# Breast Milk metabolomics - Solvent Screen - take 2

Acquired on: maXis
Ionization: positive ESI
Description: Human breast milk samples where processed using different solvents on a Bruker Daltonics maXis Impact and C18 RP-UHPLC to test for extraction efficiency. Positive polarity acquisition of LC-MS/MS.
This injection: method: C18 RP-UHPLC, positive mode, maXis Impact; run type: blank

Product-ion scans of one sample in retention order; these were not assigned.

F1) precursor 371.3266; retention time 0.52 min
m/z intensidade
114.092 8
115.092 8
140.890 9
175.040 9
189.033 8
199.110 8
211.209 10
212.921 10
267.937 10
268.263 100
268.865 9
269.266 40
270.264 9
312.896 8

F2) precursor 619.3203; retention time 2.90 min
m/z intensidade
120.078 16
290.931 23
292.925 17
329.963 15
393.971 19
413.979 29
415.974 22
455.985 40
475.998 36
476.997 15
477.992 50
540.006 100
541.012 32
558.014 39

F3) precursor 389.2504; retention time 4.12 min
m/z intensidade
106.074 10
127.090 10
149.023 16
152.864 11
152.943 11
170.055 10
178.944 12
179.085 10
179.103 11
198.062 10
201.939 11
267.976 10
313.027 10
389.250 100

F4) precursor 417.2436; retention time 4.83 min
m/z intensidade
79.056 11
93.069 11
99.086 10
109.101 13
124.076 10
142.075 11
149.032 11
177.127 10
209.127 10
249.101 11
317.063 11
371.239 22
377.021 14
417.243 100

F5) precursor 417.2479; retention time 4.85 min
m/z intensidade
84.079 13
98.105 12
121.102 13
169.087 13
187.070 12
199.029 12
219.116 12
313.200 25
325.304 12
371.242 23
372.243 14
401.186 14
402.984 12
417.247 100

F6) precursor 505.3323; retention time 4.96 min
m/z intensidade
127.090 4
165.127 4
203.034 4
249.152 5
250.175 19
251.125 6
251.177 5
256.019 4
277.143 5
319.244 4
390.656 4
413.220 4
460.018 4
505.335 100

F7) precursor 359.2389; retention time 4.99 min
m/z intensidade
85.026 12
105.036 12
145.028 11
145.105 10
151.116 12
153.068 11
164.028 11
194.101 10
207.174 11
265.006 11
265.039 10
336.901 11
337.156 12
359.239 100

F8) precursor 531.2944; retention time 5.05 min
m/z intensidade
50.078 10
86.095 11
127.076 10
173.097 10
231.078 11
251.129 11
251.157 10
275.018 10
277.140 100
278.146 14
289.049 10
306.126 10
325.193 11
501.180 10

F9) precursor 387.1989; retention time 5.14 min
m/z intensidade
96.046 11
112.997 12
175.106 13
191.144 11
192.995 11
197.057 11
209.015 10
213.854 10
218.093 11
277.970 11
329.195 12
341.194 38
342.193 14
387.199 100

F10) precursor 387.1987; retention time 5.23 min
m/z intensidade
129.061 18
137.090 25
162.104 16
169.027 15
198.178 15
216.136 15
223.171 15
244.164 15
283.153 18
305.177 15
341.190 35
341.232 15
384.231 15
387.199 100

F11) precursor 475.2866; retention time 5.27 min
m/z intensidade
109.099 11
135.115 11
140.082 10
170.094 10
203.017 10
221.935 10
237.967 10
310.209 11
318.219 10
371.251 14
386.002 10
413.321 10
429.277 22
475.287 100

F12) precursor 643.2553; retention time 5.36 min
m/z intensidade
111.003 21
195.060 62
281.098 61
299.108 26
300.118 25
367.133 52
369.150 19
385.146 41
453.171 24
471.179 20
502.004 20
539.210 43
557.224 40
643.259 100

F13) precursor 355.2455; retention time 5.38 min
m/z intensidade
99.047 13
103.055 10
113.077 9
114.073 10
131.092 11
136.984 11
148.092 10
171.094 10
177.135 10
185.058 10
199.082 10
270.959 10
318.197 12
355.245 100

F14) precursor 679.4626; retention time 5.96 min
m/z intensidade
101.081 7
107.047 6
135.080 21
209.116 21
263.021 6
272.267 5
286.147 6
343.034 7
365.227 8
493.252 20
494.256 9
612.321 5
628.338 6
679.460 100

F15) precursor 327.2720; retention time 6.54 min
m/z intensidade
147.122 41
167.083 75
174.140 41
179.084 70
179.147 58
196.083 50
205.060 62
223.076 43
233.039 41
251.070 38
268.302 45
296.295 100
312.324 51
325.241 49

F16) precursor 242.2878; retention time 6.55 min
m/z intensidade
91.054 7
95.085 7
105.031 7
107.088 7
109.101 7
111.114 6
121.029 11
159.119 8
180.181 6
181.167 6
200.232 6
202.849 6
212.152 7
242.285 100

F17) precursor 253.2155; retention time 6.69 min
m/z intensidade
95.085 81
101.012 61
107.088 75
109.103 100
113.044 65
122.109 66
144.059 75
171.118 60
172.087 54
173.132 54
195.176 89
207.768 57
226.083 82
237.034 56

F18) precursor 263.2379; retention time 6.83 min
m/z intensidade
79.055 17
105.070 35
107.047 13
109.064 13
121.099 13
123.082 24
154.079 13
167.075 18
175.076 12
177.062 12
183.091 15
184.101 45
256.050 12
263.235 100

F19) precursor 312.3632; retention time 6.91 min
m/z intensidade
79.053 15
91.055 36
107.060 12
110.105 12
123.081 12
141.071 12
149.024 46
203.138 19
206.198 13
219.175 100
220.179 41
247.169 28
250.124 12
312.367 18

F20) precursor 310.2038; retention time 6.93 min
m/z intensidade
91.055 17
111.048 6
119.087 10
131.082 7
133.090 6
135.081 9
149.026 27
157.014 9
163.056 6
203.143 7
219.176 100
220.180 20
247.172 24
248.175 6

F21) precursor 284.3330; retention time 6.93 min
m/z intensidade
78.986 5
106.066 6
109.100 12
135.114 5
150.030 5
158.100 5
174.096 5
191.178 5
225.138 5
227.147 5
230.126 7
261.127 6
277.075 5
284.333 100

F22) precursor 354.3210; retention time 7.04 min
m/z intensidade
97.047 23
97.106 15
99.063 30
101.043 23
101.063 22
113.078 39
114.081 17
117.073 45
167.158 19
273.227 17
295.285 17
324.330 100
324.370 17
331.310 15

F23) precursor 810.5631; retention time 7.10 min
m/z intensidade
121.067 26
133.087 83
149.101 26
163.110 22
165.088 19
177.115 29
193.125 21
245.190 23
247.206 65
248.208 19
291.234 100
793.542 20
794.536 20
810.568 74

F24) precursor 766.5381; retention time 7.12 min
m/z intensidade
85.105 18
89.061 18
133.086 100
177.107 20
178.118 21
193.121 20
209.117 30
247.207 55
265.166 23
291.231 48
292.233 28
749.518 21
763.492 26
766.532 46

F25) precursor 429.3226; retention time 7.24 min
m/z intensidade
97.101 3
324.329 66
325.332 21
326.337 5
429.324 100

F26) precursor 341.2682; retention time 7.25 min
m/z intensidade
95.086 8
96.087 7
109.101 7
163.086 7
166.050 9
190.169 7
224.084 7
233.192 7
296.298 9
298.319 10
307.261 12
321.206 11
339.216 8
341.268 100

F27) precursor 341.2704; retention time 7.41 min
m/z intensidade
97.003 12
97.103 11
109.121 9
121.104 11
158.011 8
171.104 9
173.141 9
175.119 10
201.124 11
203.179 9
207.171 9
244.103 9
296.297 15
341.270 100

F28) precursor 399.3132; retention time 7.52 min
m/z intensidade
95.090 7
109.103 7
114.096 7
129.023 13
132.972 6
157.017 6
214.025 6
219.101 6
229.118 6
296.302 7
310.332 6
311.295 10
397.297 10
399.313 100

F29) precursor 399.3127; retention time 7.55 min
m/z intensidade
109.102 14
125.065 6
136.131 7
139.111 6
142.950 6
149.105 6
151.140 7
152.129 5
165.162 5
283.135 6
311.298 6
345.283 6
397.295 13
399.313 100

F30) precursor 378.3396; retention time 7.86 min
m/z intensidade
97.066 8
107.085 8
110.112 9
133.103 9
161.105 8
170.138 8
181.166 9
221.152 8
231.100 12
234.150 9
251.052 18
325.291 9
361.291 13
378.340 100

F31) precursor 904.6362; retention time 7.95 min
m/z intensidade
87.045 100
88.049 14
117.093 23
145.088 10
157.126 13
175.136 28
203.131 93
233.178 21
261.174 20
262.180 19
319.212 10
337.228 9
339.292 12
904.637 99

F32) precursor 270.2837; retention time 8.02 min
m/z intensidade
110.079 17
119.083 18
131.085 17
145.100 18
158.156 39
159.118 22
159.161 19
179.083 17
185.100 16
188.126 22
189.160 21
215.144 29
258.202 38
270.284 100

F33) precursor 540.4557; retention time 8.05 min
m/z intensidade
89.063 68
125.136 20
133.087 100
149.907 14
177.114 32
197.233 18
221.147 17
270.283 37
273.221 18
283.181 16
327.204 23
328.213 21
329.309 16
523.429 23

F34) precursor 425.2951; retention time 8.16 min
m/z intensidade
95.102 1
97.115 1
113.135 1
119.091 1
157.014 2
158.160 1
171.115 1
171.144 1
177.061 2
178.125 1
203.106 1
324.331 3
327.079 1
425.295 100

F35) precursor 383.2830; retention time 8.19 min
m/z intensidade
100.064 10
112.122 9
119.085 14
151.156 9
191.186 11
199.982 9
223.066 10
230.095 9
269.118 13
291.857 12
325.181 14
326.203 10
381.260 18
383.282 100

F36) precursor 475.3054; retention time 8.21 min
m/z intensidade
91.057 11
101.043 7
121.014 9
137.009 13
153.006 10
171.018 11
251.051 100
252.054 23
307.114 70
308.118 46
363.178 73
364.186 8
472.347 13
473.346 8

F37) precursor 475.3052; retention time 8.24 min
m/z intensidade
67.064 7
80.055 7
125.101 8
149.110 7
251.049 100
252.054 25
307.113 68
308.121 8
353.288 7
363.179 56
364.181 23
419.234 8
473.311 11
473.346 14

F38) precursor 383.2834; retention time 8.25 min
m/z intensidade
83.086 12
85.068 11
107.050 12
107.087 11
111.118 13
116.052 13
121.101 15
133.108 12
249.229 15
271.170 14
324.329 31
381.255 16
381.294 15
383.282 100

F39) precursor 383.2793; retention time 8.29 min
m/z intensidade
149.138 27
171.084 27
194.119 21
209.140 22
225.131 21
243.141 21
271.144 30
282.201 33
283.209 22
325.184 19
327.200 53
349.314 20
381.251 66
383.279 100

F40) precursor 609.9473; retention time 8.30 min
m/z intensidade
117.091 100
133.084 20
136.064 42
157.106 20
175.137 53
176.139 28
186.125 21
199.215 20
233.184 39
234.178 23
244.933 20
430.276 22
463.307 26
607.377 23

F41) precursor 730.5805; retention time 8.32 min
m/z intensidade
87.046 5
89.060 10
133.088 17
177.114 9
184.077 100
185.077 8
211.246 4
299.303 6
344.335 5
713.553 4
730.580 5

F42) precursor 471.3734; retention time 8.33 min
m/z intensidade
95.096 4
111.122 3
112.055 3
133.110 4
194.906 3
241.172 3
251.052 9
283.268 3
307.113 11
313.279 3
325.128 3
363.175 7
397.138 3
471.374 100

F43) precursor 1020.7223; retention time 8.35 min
m/z intensidade
87.046 100
117.093 13
117.117 7
145.090 19
157.124 9
175.137 9
203.131 51
204.135 7
233.178 11
261.175 21
262.175 7
319.210 7
493.345 6
1020.717 71

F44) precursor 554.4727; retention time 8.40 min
m/z intensidade
89.062 31
90.064 14
117.095 15
133.089 100
134.089 35
177.113 27
211.245 15
221.145 13
242.289 18
283.180 25
299.298 21
327.208 50
537.450 30
538.446 12

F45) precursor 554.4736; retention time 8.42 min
m/z intensidade
89.060 56
133.089 100
134.089 29
177.114 39
223.068 62
225.046 78
281.058 34
282.060 32
285.017 42
299.065 63
301.072 32
355.075 71
356.078 39
357.082 43

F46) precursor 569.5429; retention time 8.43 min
m/z intensidade
113.079 4
117.039 7
117.074 8
239.237 5
242.290 5
313.296 9
317.256 9
318.258 6
331.313 7
332.311 6
551.528 11
552.538 7
553.507 9
569.543 100

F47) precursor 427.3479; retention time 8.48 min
m/z intensidade
94.002 1
105.075 1
118.998 1
173.065 2
192.100 2
245.093 2
271.173 3
272.180 2
274.191 2
324.330 8
367.921 2
400.330 1
425.332 2
427.347 100

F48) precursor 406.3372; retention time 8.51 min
m/z intensidade
116.140 7
145.113 7
151.117 7
165.022 10
226.046 10
232.193 7
255.122 7
283.273 10
335.177 7
359.191 7
360.328 100
361.335 9
404.314 8
406.336 59

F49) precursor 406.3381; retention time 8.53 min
m/z intensidade
101.073 8
122.124 7
123.122 8
153.008 13
157.012 8
173.077 8
194.103 12
222.133 8
236.072 8
236.146 19
360.330 100
361.334 32
362.339 8
406.338 34

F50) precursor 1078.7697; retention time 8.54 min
m/z intensidade
87.046 69
88.047 11
101.104 8
145.090 19
157.125 8
175.135 31
203.131 51
204.137 16
233.182 12
261.172 27
291.218 10
320.217 9
377.266 8
1078.769 100

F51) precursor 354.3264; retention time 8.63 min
m/z intensidade
97.048 65
97.100 40
99.064 100
101.044 68
101.058 25
103.055 17
111.064 17
113.079 59
117.075 53
127.097 17
285.269 22
295.288 18
313.296 47
331.309 36

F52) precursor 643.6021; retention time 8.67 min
m/z intensidade
121.016 69
137.012 88
138.012 21
139.009 22
153.007 90
155.021 39
171.017 87
391.312 100
392.313 50
393.314 33
640.439 23
641.442 27
641.934 21
643.603 58

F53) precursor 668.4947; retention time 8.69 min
m/z intensidade
117.093 100
121.015 42
133.093 48
137.014 56
157.123 46
171.016 76
175.135 72
176.139 47
233.181 43
313.202 53
371.252 57
389.262 45
487.322 46
621.425 45

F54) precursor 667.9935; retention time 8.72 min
m/z intensidade
115.075 41
117.092 100
121.016 40
137.011 39
153.006 42
175.138 83
233.181 56
291.221 40
313.208 57
389.259 63
390.259 44
447.306 80
487.326 42
563.392 61

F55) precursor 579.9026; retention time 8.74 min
m/z intensidade
87.047 100
99.083 23
117.097 28
136.067 28
155.070 23
167.070 24
200.121 23
203.127 37
233.185 29
276.213 23
359.211 53
417.256 32
475.310 41
577.450 39

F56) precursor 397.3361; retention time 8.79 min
m/z intensidade
81.071 5
97.069 5
107.085 5
115.048 6
137.134 5
163.154 5
165.165 7
292.276 6
296.300 5
325.251 5
344.272 5
379.325 5
379.355 9
397.337 100

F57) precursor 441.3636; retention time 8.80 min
m/z intensidade
85.033 5
112.081 5
140.054 9
145.103 5
155.150 5
165.167 5
224.182 4
229.162 6
290.118 5
327.218 4
328.177 6
385.248 7
439.332 11
441.364 100

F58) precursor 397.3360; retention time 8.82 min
m/z intensidade
93.071 9
95.085 9
106.076 8
134.110 7
137.136 18
161.135 8
175.017 15
322.674 7
341.180 14
342.183 7
352.419 7
361.316 7
379.324 8
397.336 100

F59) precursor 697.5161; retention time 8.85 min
m/z intensidade
117.091 100
157.104 51
169.127 28
175.135 55
186.131 28
233.178 63
273.697 28
291.221 35
364.265 34
447.305 40
681.576 30
694.370 30
694.538 35
695.565 53

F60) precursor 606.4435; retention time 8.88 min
m/z intensidade
87.046 100
99.082 18
117.094 39
145.089 39
203.133 24
233.175 28
261.174 25
341.201 19
376.446 14
399.242 17
417.264 24
429.310 16
493.348 23
561.378 18
